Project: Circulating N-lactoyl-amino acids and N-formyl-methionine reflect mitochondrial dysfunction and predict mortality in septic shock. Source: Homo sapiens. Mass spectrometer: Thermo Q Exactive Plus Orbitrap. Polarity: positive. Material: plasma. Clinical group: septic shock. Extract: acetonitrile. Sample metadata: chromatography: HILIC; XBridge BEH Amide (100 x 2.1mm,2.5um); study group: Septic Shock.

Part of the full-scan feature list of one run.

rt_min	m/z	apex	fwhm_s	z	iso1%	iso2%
4.92	143.048	1.0e5	6	-	-	-
4.92	127.019	9.9e4	6	-	-	-
4.92	145.133	8.8e4	6	-	-	-
4.92	153.065	7.8e4	14	-	-	-
4.92	171.113	7.6e4	9	-	-	-
4.92	279.134	6.9e4	12	-	-	-
4.94	294.154	8.2e5	8	1	13	-
4.94	322.156	3.9e5	11	-	-	-
4.94	300.174	3.5e5	7	-	-	-
4.94	279.084	1.7e5	15	-	-	-
4.94	381.105	1.6e5	8	-	-	-
4.94	216.030	1.4e5	5	-	-	-
4.94	163.978	1.4e5	11	-	-	-
4.94	528.183	1.3e5	9	-	-	-
4.94	254.161	1.1e5	9	-	-	-
4.94	648.285	1.1e5	5	-	-	-
4.94	239.091	9.3e4	7	-	-	-
4.94	194.048	8.9e4	6	-	-	-
4.94	653.198	7.3e4	6	-	-	-
4.94	286.107	5.9e4	6	-	-	-
4.96	548.233	9.8e5	6	1	24	-
4.96	316.136	8.1e5	12	1	18	-
4.96	418.170	4.2e5	7	1	24	-
4.96	553.189	3.9e5	6	-	-	-
4.96	423.125	3.4e5	6	1	23	-
4.96	186.087	2.5e5	6	-	-	-
4.96	316.982	2.0e5	11	-	-	-
4.96	231.084	1.8e5	5	-	-	-
4.96	244.111	1.2e5	8	-	-	-
4.96	305.124	1.2e5	9	-	-	-
4.96	161.096	9.8e4	6	-	-	-
4.96	542.148	8.6e4	5	-	-	-
4.96	397.080	7.9e4	6	-	-	-
4.98	95.060	6.5e5	4	-	-	-
4.98	229.124	4.6e5	7	-	-	-
4.98	407.238	4.5e5	4	-	-	-
4.98	104.992	2.5e5	9	-	-	-
4.98	208.139	2.3e5	5	-	-	-
4.98	167.031	2.2e5	6	-	-	-
4.98	185.960	2.1e5	12	-	-	-
4.98	350.049	1.7e5	5	-	-	-
4.98	474.160	1.6e5	6	-	-	-
4.98	332.110	1.5e5	7	-	-	-
4.98	314.171	1.4e5	7	-	-	-
4.98	147.121	1.0e5	6	-	-	-
4.98	232.129	9.3e4	12	-	-	-
4.98	220.004	9.2e4	5	-	-	-
4.98	95.024	8.5e4	6	-	-	-
4.98	199.001	8.4e4	12	-	-	-
5.00	84.081	8.6e5	4	1	10	-
5.00	205.121	6.1e5	6	-	-	-
5.00	206.135	4.4e5	7	-	-	-
5.00	608.312	1.6e5	5	-	-	-
5.01	246.094	9.0e5	6	-	-	-
5.01	160.037	8.8e5	6	-	-	-
5.01	184.058	6.0e5	5	-	-	-
5.01	160.034	5.9e5	4	-	-	-
5.01	163.048	5.8e5	5	-	-	-
5.01	188.176	5.5e5	34	1	14	-
5.01	251.136	4.9e5	7	-	-	-
5.01	230.152	4.7e5	7	-	-	-
5.01	252.115	4.1e5	6	-	-	-
5.01	168.063	3.6e5	5	-	-	-
5.01	254.111	1.3e5	8	-	-	-
5.01	136.048	8.8e4	4	-	-	-
5.01	183.074	6.6e4	6	-	-	-
5.03	204.030	7.0e5	6	-	-	-
5.03	489.159	6.8e5	5	-	-	-
5.03	175.108	6.8e5	7	-	-	-
5.03	116.053	4.5e5	5	-	-	-
5.03	116.062	4.0e5	5	-	-	-
5.03	228.086	3.2e5	7	-	-	-
5.03	307.065	3.0e5	9	-	-	-
5.03	542.199	2.5e5	5	-	-	-
5.03	197.090	2.5e5	5	-	-	-
5.03	195.074	2.5e5	3	-	-	-
5.03	430.161	2.0e5	9	-	-	-
5.03	96.044	1.7e5	27	-	-	-
5.03	320.197	1.2e5	17	-	-	-
5.03	383.080	1.0e5	6	-	-	-
5.03	408.074	1.0e5	7	-	-	-
5.03	501.197	1.0e5	7	-	-	-
5.03	195.121	8.0e4	12	-	-	-
5.05	211.069	1.1e6	5	-	-	-
5.05	162.112	6.8e5	7	-	-	-
5.05	503.113	4.8e5	7	1	34	-
5.05	374.035	3.7e5	6	-	-	-
5.05	227.064	3.2e5	6	-	-	-
5.05	266.102	3.0e5	9	-	-	-
5.05	255.095	2.8e5	5	-	-	-
5.05	433.236	2.5e5	7	-	-	-
5.05	219.047	2.3e5	7	-	-	-
5.05	98.060	1.8e5	15	-	-	-
5.05	231.134	1.7e5	7	-	-	-
5.05	230.133	1.7e5	12	-	-	-
5.05	418.024	1.3e5	6	-	-	-
5.05	381.165	1.3e5	5	-	-	-
5.05	136.037	1.2e5	6	-	-	-
5.05	101.071	9.2e4	24	-	-	-
5.05	230.046	8.0e4	9	-	-	-
5.07	383.115	1.1e6	8	1	9	-
5.07	158.092	7.7e5	7	-	-	-
5.07	432.141	6.3e5	6	-	-	-
5.07	221.042	5.3e5	7	-	-	-
5.07	407.131	5.0e5	5	-	-	-
5.07	157.097	4.5e5	9	-	-	-
5.07	134.092	4.2e5	6	-	-	-
5.07	475.143	3.7e5	5	-	-	-
5.07	260.056	3.7e5	5	-	-	-
5.07	131.081	3.6e5	7	-	-	-
5.07	224.113	3.1e5	11	-	-	-
5.07	160.108	2.4e5	6	-	-	-
5.07	434.138	2.2e5	6	-	-	-
5.07	359.124	2.1e5	16	-	-	-
5.07	361.098	2.0e5	12	-	-	-
5.07	189.087	1.9e5	7	-	-	-
5.07	300.087	1.8e5	5	-	-	-
5.07	284.149	1.7e5	6	-	-	-
5.07	304.991	1.5e5	6	-	-	-
5.07	541.083	1.5e5	8	-	-	-
5.07	311.146	1.3e5	5	-	-	-
5.07	225.068	1.3e5	8	-	-	-
5.07	164.128	1.1e5	9	-	-	-
5.07	347.094	1.0e5	8	-	-	-
5.07	287.100	9.9e4	7	-	-	-
5.07	780.550	7.9e4	7	-	-	-
5.07	172.083	6.4e4	8	-	-	-
5.09	389.136	9.5e5	9	-	-	-
5.09	416.110	8.6e5	6	-	-	-
5.09	391.101	7.7e5	17	1	11	-
5.09	177.087	5.2e5	7	-	-	-
5.09	211.077	4.5e5	14	-	-	-
5.09	528.132	4.2e5	6	-	-	-
5.09	225.046	3.9e5	16	-	-	-
5.09	230.113	3.9e5	6	-	-	-
5.09	418.107	3.1e5	5	-	-	-
5.09	145.097	2.8e5	12	-	-	-
5.09	395.156	2.6e5	10	-	-	-
5.09	390.105	2.5e5	17	-	-	-
5.09	567.277	2.4e5	5	-	-	-
5.09	147.065	2.2e5	6	-	-	-
5.09	486.142	2.2e5	6	-	-	-
5.09	178.053	2.0e5	3	-	-	-
5.09	187.071	1.9e5	6	-	-	-
5.09	313.143	1.8e5	52	-	-	-
5.09	396.126	1.6e5	17	-	-	-
5.09	99.066	1.4e5	13	-	-	-
5.09	359.135	1.3e5	9	-	-	-
5.09	180.102	1.3e5	14	-	-	-
5.11	165.055	1.0e6	12	-	-	-
5.11	174.087	8.4e5	17	1	12	-
5.11	145.108	8.3e5	10	-	-	-
5.11	118.122	6.9e5	17	-	-	-
5.11	397.121	6.4e5	17	-	-	-
5.11	170.078	6.4e5	7	-	-	-
5.11	509.162	6.1e5	6	1	25	-
5.11	264.570	5.6e5	6	-	-	-
5.11	221.063	5.1e5	15	-	-	-
5.11	139.050	4.2e5	6	-	-	-
5.11	123.044	3.9e5	12	-	-	-
5.11	246.108	3.6e5	8	-	-	-
5.11	114.055	3.4e5	15	-	-	-
5.11	176.128	3.2e5	9	-	-	-
5.11	254.138	3.1e5	6	-	-	-
5.11	371.119	2.7e5	8	-	-	-
5.11	242.067	2.3e5	12	-	-	-
5.11	338.087	2.2e5	5	-	-	-
5.11	227.083	2.0e5	16	-	-	-
5.11	170.092	1.9e5	22	-	-	-
5.11	396.149	1.6e5	7	-	-	-
5.11	242.575	1.5e5	6	-	-	-
5.11	147.044	1.5e5	12	-	-	-
5.11	99.044	1.3e5	10	-	-	-
5.11	506.169	1.2e5	5	-	-	-
5.11	217.118	1.1e5	16	-	-	-
5.11	600.167	1.1e5	7	-	-	-
5.11	329.157	1.1e5	14	-	-	-
5.11	786.599	7.8e4	15	-	-	-
5.11	259.049	7.4e4	16	-	-	-
5.13	136.076	1.0e6	13	1	9	20
5.13	111.055	9.9e5	5	-	-	-
5.13	142.063	6.8e5	6	-	-	-
5.13	240.095	6.0e5	5	-	-	-
5.13	245.149	5.5e5	19	-	-	-
5.13	120.081	4.7e5	13	-	-	-
5.13	161.128	4.5e5	16	-	-	-
5.13	203.063	4.3e5	10	-	-	-
5.13	130.050	4.2e5	14	-	-	-
5.13	194.117	4.2e5	39	-	-	-
5.13	504.207	3.9e5	6	1	22	-
5.13	241.129	3.6e5	8	-	-	-
5.13	490.174	3.0e5	13	-	-	-
5.13	214.118	2.9e5	7	-	-	-
5.13	184.072	2.4e5	7	-	-	-
5.13	218.113	2.4e5	6	-	-	-
5.13	201.087	2.4e5	5	-	-	-
5.13	283.116	2.3e5	6	-	-	-
5.13	82.945	2.3e5	13	-	-	-
5.13	243.095	2.3e5	6	-	-	-
5.13	105.033	2.0e5	6	-	-	-
5.13	96.068	1.9e5	7	-	-	-
5.13	179.043	1.8e5	13	-	-	-
5.13	227.103	1.5e5	18	-	-	-
5.13	233.113	1.3e5	9	-	-	-
5.13	241.079	1.3e5	5	-	-	-
5.13	167.090	1.1e5	8	-	-	-
5.13	168.065	1.1e5	7	-	-	-
5.13	236.095	9.9e4	5	-	-	-
5.13	133.097	9.8e4	14	-	-	-
5.13	103.050	9.3e4	10	-	-	-
5.13	115.087	8.5e4	15	-	-	-
5.13	247.060	8.4e4	9	-	-	-
5.13	221.025	8.0e4	13	-	-	-
5.13	113.071	7.9e4	66	-	-	-
5.13	100.039	7.2e4	26	-	-	-
5.13	386.124	6.8e4	12	-	-	-
5.15	150.077	6.7e5	7	-	-	-
5.15	80.948	6.4e5	13	-	-	-
5.15	186.076	4.4e5	5	-	-	-
5.15	220.118	3.6e5	8	-	-	-
5.15	454.029	3.1e5	7	-	-	-
5.15	119.016	2.9e5	9	-	-	-
5.15	221.113	2.9e5	5	-	-	-
5.15	115.050	2.9e5	6	-	-	-
5.15	454.600	2.6e5	7	-	-	-
5.15	758.568	2.6e5	17	-	-	-
5.15	119.049	2.2e5	12	-	-	-
5.15	456.025	2.2e5	6	-	-	-
5.15	210.073	2.2e5	8	-	-	-
5.15	126.055	2.0e5	14	-	-	-
5.15	339.038	2.0e5	14	-	-	-
5.15	194.048	1.7e5	12	-	-	-
5.15	87.044	1.7e5	7	-	-	-
5.15	481.218	1.6e5	10	-	-	-
5.15	331.128	1.3e5	13	-	-	-
5.15	403.141	1.3e5	17	-	-	-
5.15	783.571	9.1e4	15	-	-	-
5.15	392.166	8.8e4	6	-	-	-
5.15	82.052	8.7e4	14	-	-	-
5.15	158.058	8.4e4	5	-	-	-
5.17	123.055	1.0e6	7	-	-	-
5.17	258.011	8.8e5	7	-	-	-
5.17	150.058	8.6e5	12	-	-	-
5.17	155.081	8.6e5	6	-	-	-
5.17	161.092	6.3e5	7	-	-	-
5.17	334.093	4.0e5	8	-	-	-
5.17	201.044	4.0e5	8	-	-	-
5.17	197.053	3.4e5	16	-	-	-
5.17	238.074	3.3e5	6	-	-	-
5.17	406.233	3.0e5	7	-	-	-
5.17	271.578	2.9e5	8	2	52	-
5.17	133.061	2.8e5	7	-	-	-
5.17	175.071	2.6e5	8	-	-	-
5.17	133.032	2.6e5	12	-	-	-
5.17	340.113	2.5e5	7	-	-	-
5.17	209.117	2.0e5	7	-	-	-
5.17	125.015	1.8e5	7	-	-	-
5.17	158.045	1.8e5	6	-	-	-
5.17	209.084	1.7e5	12	-	-	-
5.17	203.065	1.6e5	9	-	-	-
5.17	440.108	1.6e5	5	-	-	-
5.17	260.008	1.4e5	6	-	-	-
5.17	365.105	1.4e5	10	-	-	-
5.17	177.033	1.3e5	6	-	-	-
5.17	424.189	1.2e5	5	-	-	-
5.17	386.146	1.1e5	9	-	-	-
5.17	127.012	7.4e4	5	-	-	-
5.19	458.201	1.2e6	6	1	24	-
5.19	517.062	1.2e6	6	1	22	-
5.19	145.049	9.0e5	9	-	-	-
5.19	166.086	8.6e5	14	-	-	-
5.19	97.028	5.6e5	9	-	-	-
5.19	127.039	5.5e5	9	-	-	-
5.19	89.042	5.1e5	9	-	-	-
5.19	163.060	4.8e5	9	-	-	-
5.19	144.065	4.6e5	12	-	-	-
5.19	248.090	4.0e5	5	-	-	-
5.19	305.186	2.6e5	8	-	-	-
5.19	102.045	2.3e5	9	-	-	-
5.19	126.012	2.2e5	6	-	-	-
5.19	245.139	1.9e5	6	-	-	-
5.19	169.080	1.9e5	8	-	-	-
5.19	294.100	1.9e5	5	-	-	-
5.19	109.028	1.8e5	10	-	-	-
5.19	203.114	1.8e5	7	-	-	-
5.19	184.133	1.7e5	7	-	-	-
5.19	374.067	1.5e5	5	-	-	-
5.19	317.128	1.2e5	5	-	-	-
5.19	337.142	1.1e5	13	-	-	-
5.19	185.092	1.1e5	8	-	-	-
5.19	438.587	1.1e5	7	-	-	-
5.19	227.128	1.1e5	12	-	-	-
5.19	267.133	1.1e5	5	-	-	-
5.19	409.112	8.6e4	8	-	-	-
5.19	107.049	8.2e4	6	-	-	-
5.19	185.103	8.1e4	7	-	-	-
5.19	115.070	7.4e4	12	-	-	-
5.21	162.076	8.9e5	13	-	-	-
5.21	174.112	8.5e5	7	-	-	-
5.21	463.157	8.4e5	6	1	29	-
5.21	269.074	7.2e5	7	-	-	-
5.21	317.056	6.5e5	19	-	-	-
5.21	315.082	3.9e5	6	-	-	-
5.21	151.070	3.9e5	9	-	-	-
5.21	168.096	3.4e5	13	-	-	-
5.21	217.082	3.2e5	5	-	-	-
5.21	160.060	1.9e5	13	-	-	-
5.21	782.568	1.7e5	19	-	-	-
5.21	259.092	1.6e5	6	-	-	-
5.21	432.104	1.6e5	7	-	-	-
5.21	273.108	1.5e5	5	-	-	-
5.21	371.215	1.5e5	5	-	-	-
5.21	203.102	1.4e5	21	-	-	-
5.21	390.137	1.4e5	5	-	-	-
5.21	133.059	1.4e5	9	-	-	-
5.21	209.092	1.2e5	15	-	-	-
5.21	265.118	1.1e5	15	-	-	-
5.21	128.107	1.1e5	25	-	-	-
5.21	118.050	9.4e4	15	-	-	-
5.21	223.081	9.1e4	10	-	-	-
5.21	519.101	8.6e4	9	-	-	-
5.23	574.084	1.1e6	5	1	24	-
5.23	110.096	1.1e6	6	-	-	-
5.23	277.089	1.0e6	7	1	9	-
5.23	201.030	9.3e5	5	-	-	-
5.23	94.041	8.2e5	6	-	-	-
5.23	254.088	7.8e5	6	-	-	-
5.23	80.049	6.5e5	35	-	-	-
5.23	519.220	6.0e5	5	-	-	-
5.23	259.005	6.0e5	5	-	-	-
5.23	179.048	5.3e5	5	-	-	-
5.23	139.099	3.1e5	5	-	-	-
5.23	514.264	2.7e5	5	-	-	-
5.23	281.113	2.6e5	5	-	-	-
5.23	180.069	2.5e5	6	-	-	-
5.23	302.969	2.3e5	5	-	-	-
5.23	163.042	2.0e5	7	-	-	-
5.23	104.074	1.8e5	5	-	-	-
5.23	260.149	1.7e5	8	-	-	-
5.23	188.092	1.7e5	8	-	-	-
5.23	330.191	1.5e5	5	-	-	-
5.23	291.118	1.5e5	10	-	-	-
5.23	330.118	1.4e5	5	-	-	-
5.23	358.064	1.3e5	6	-	-	-
5.23	95.049	1.2e5	13	-	-	-
5.23	232.118	1.2e5	6	-	-	-
5.23	759.572	1.1e5	19	-	-	-
5.23	97.076	1.0e5	12	-	-	-
5.23	265.079	9.4e4	8	-	-	-
5.23	82.065	8.1e4	5	-	-	-
5.23	133.105	6.6e4	9	-	-	-
5.23	313.100	6.5e4	6	-	-	-
5.25	350.154	9.1e5	6	-	-	-
5.25	164.092	5.8e5	7	-	-	-
5.25	283.140	4.3e5	7	-	-	-
5.25	142.086	2.0e5	9	-	-	-
5.25	680.369	1.6e5	5	-	-	-
5.25	112.050	1.5e5	13	-	-	-
5.25	471.260	1.0e5	6	-	-	-
5.25	159.113	6.7e4	13	-	-	-
5.27	128.071	1.1e6	7	1	7	-
5.27	202.082	8.0e5	6	-	-	-
5.27	372.136	6.9e5	6	-	-	-
5.27	240.061	5.9e5	5	-	-	-
5.27	348.129	5.4e5	5	-	-	-
5.27	271.092	4.6e5	6	-	-	-
5.27	189.123	4.1e5	6	-	-	-
5.27	81.045	3.9e5	8	-	-	-
5.27	343.063	3.5e5	5	-	-	-
5.27	636.343	3.3e5	6	-	-	-
5.27	276.070	3.0e5	7	-	-	-
5.27	191.103	2.4e5	8	-	-	-
5.27	258.108	2.3e5	5	-	-	-
5.27	172.071	2.0e5	15	-	-	-
5.27	281.100	1.9e5	5	-	-	-
5.27	254.099	1.9e5	7	-	-	-
5.27	241.104	1.7e5	6	-	-	-
5.27	270.095	1.4e5	5	-	-	-
5.27	229.088	1.3e5	4	-	-	-
5.27	270.958	1.3e5	6	-	-	-
5.27	313.046	9.7e4	7	-	-	-
5.27	311.146	6.1e4	6	-	-	-
5.29	246.090	1.0e6	5	-	-	-
5.29	291.106	9.3e5	6	-	-	-
5.29	205.118	5.2e5	7	-	-	-
5.29	245.082	4.6e5	17	-	-	-
5.29	156.077	3.8e5	15	-	-	-
5.29	190.107	2.7e5	8	-	-	-
5.29	147.113	2.3e5	9	-	-	-
5.29	249.085	2.2e5	7	-	-	-
5.29	318.095	1.8e5	6	-	-	-
5.29	75.055	1.8e5	13	-	-	-
5.29	676.338	1.7e5	5	-	-	-
5.29	227.139	1.5e5	6	-	-	-
5.29	334.139	1.5e5	6	-	-	-
5.29	430.161	1.3e5	7	-	-	-
5.29	324.115	1.1e5	5	-	-	-
5.29	97.040	1.1e5	46	-	-	-
5.29	136.062	1.0e5	25	-	-	-
5.29	161.038	1.0e5	5	-	-	-
